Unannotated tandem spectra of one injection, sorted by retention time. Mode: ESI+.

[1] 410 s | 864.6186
807.5728 41
806.5690 115
185.0767 28
184.0732 999
124.9999 99
86.0970 177
60.0815 34

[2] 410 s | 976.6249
919.5775 101
918.5742 266
185.0770 31
184.0733 999
125.0000 107
86.0970 179

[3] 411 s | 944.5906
909.6174 31
908.6130 66
876.5863 36
687.5438 29
686.5427 54
685.5373 36
185.0767 33
184.0733 999
146.9817 43
124.9999 113
86.0970 240
71.0736 26

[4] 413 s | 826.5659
826.5764 135
185.0769 29
184.0732 999
124.9999 106
86.0970 194
60.0816 37

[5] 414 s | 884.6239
827.5782 64
826.5763 188
185.0769 32
184.0733 999
125.0000 90
86.0970 165

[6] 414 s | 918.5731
918.5741 199
185.0767 26
184.0733 999
125.0000 116
86.0970 197
71.0737 20

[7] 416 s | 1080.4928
1080.4976 294
185.0772 47
184.0734 999
125.0000 153
98.9846 36
86.0970 227

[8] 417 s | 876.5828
876.5922 35
735.5084 32
185.0768 45
184.0733 999
125.0000 110
104.1076 22
86.0970 207

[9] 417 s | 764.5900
707.5367 28
706.5365 188
185.0769 38
184.0733 999
125.0000 78
104.1076 29
86.0970 156
60.0814 28

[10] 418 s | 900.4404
900.4349 80
185.0769 45
184.0733 999
125.0000 126
86.0970 211

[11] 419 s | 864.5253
864.5309 75
845.6188 28
806.6066 37
805.6066 56
522.5121 33
521.5121 84
520.5086 39
282.2784 31
265.2717 208
264.2682 267
252.2688 33
185.0768 90
184.0733 999
162.9557 28
124.9999 112
86.0970 211
82.0659 29
60.0815 37

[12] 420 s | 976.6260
919.5785 118
918.5738 330
185.0766 34
184.0733 999
125.0000 116
86.0970 186

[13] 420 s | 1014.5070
978.5355 26
185.0769 58
184.0733 999
124.9999 130
98.9846 25
86.0970 211

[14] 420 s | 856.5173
856.5106 53
185.0769 107
184.0733 999
125.0000 91
86.0970 190
60.0816 35

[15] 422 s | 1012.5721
1012.5703 148
976.5359 26
185.0769 41
184.0733 999
124.9999 130
98.9845 22
86.0970 193
71.0736 21

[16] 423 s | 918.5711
918.5756 177
185.0770 33
184.0733 999
125.0000 106
86.0970 218

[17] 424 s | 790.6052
733.5589 47
732.5538 158
185.0772 31
184.0733 999
124.9999 79
86.0970 149
60.0816 35

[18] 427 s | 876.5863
876.5845 115
655.5278 22
185.0768 29
184.0733 999
146.9817 43
125.0000 104
86.0970 206

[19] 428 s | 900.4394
679.5306 26
185.0766 53
184.0733 999
146.9814 39
124.9999 120
86.0970 258
71.0737 21

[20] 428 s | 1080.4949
1080.4954 250
185.0769 45
184.0734 999
125.0000 181
104.1072 23
98.9847 39
86.0970 250

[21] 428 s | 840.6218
783.5731 50
782.5692 180
198.0889 63
185.0770 35
184.0733 999
125.0000 86
86.0970 159
60.0816 29

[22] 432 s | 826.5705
826.5728 128
185.0770 30
184.0733 999
125.0000 92
86.0970 163
60.0816 36

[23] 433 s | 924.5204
924.5220 132
185.0771 56
184.0733 999
124.9999 127
86.0970 208

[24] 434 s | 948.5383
948.5343 133
912.5596 26
185.0769 41
184.0733 999
125.0000 124
86.0970 212
71.0737 22

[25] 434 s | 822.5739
822.5775 229
341.3045 41
185.0767 44
184.0733 999
125.0000 106
86.0970 251
60.0815 31

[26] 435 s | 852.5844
852.5872 149
185.0768 25
184.0733 999
125.0000 98
86.0970 171
60.0815 31

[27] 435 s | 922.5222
922.5244 155
185.0769 33
184.0733 999
124.9999 118
86.0970 184

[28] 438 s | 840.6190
783.5721 61
782.5684 164
185.0768 26
184.0732 999
125.0000 89
86.0970 157
60.0816 28

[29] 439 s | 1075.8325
1018.5197 29
550.4166 166
549.4124 999
405.2976 21
383.3139 47
377.2683 65
355.2838 102
184.0733 335
146.9820 22
127.1118 33
124.9998 47
95.0859 37
86.0970 85

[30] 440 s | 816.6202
759.5724 53
758.5684 154
185.0768 32
184.0732 999
125.0000 84
86.0970 161
60.0816 32

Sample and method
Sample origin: Homo sapiens
Study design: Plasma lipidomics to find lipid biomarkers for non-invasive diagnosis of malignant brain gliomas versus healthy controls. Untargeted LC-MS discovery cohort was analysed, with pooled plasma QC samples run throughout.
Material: plasma
Extract: chloroform/methanol (2:1)
Data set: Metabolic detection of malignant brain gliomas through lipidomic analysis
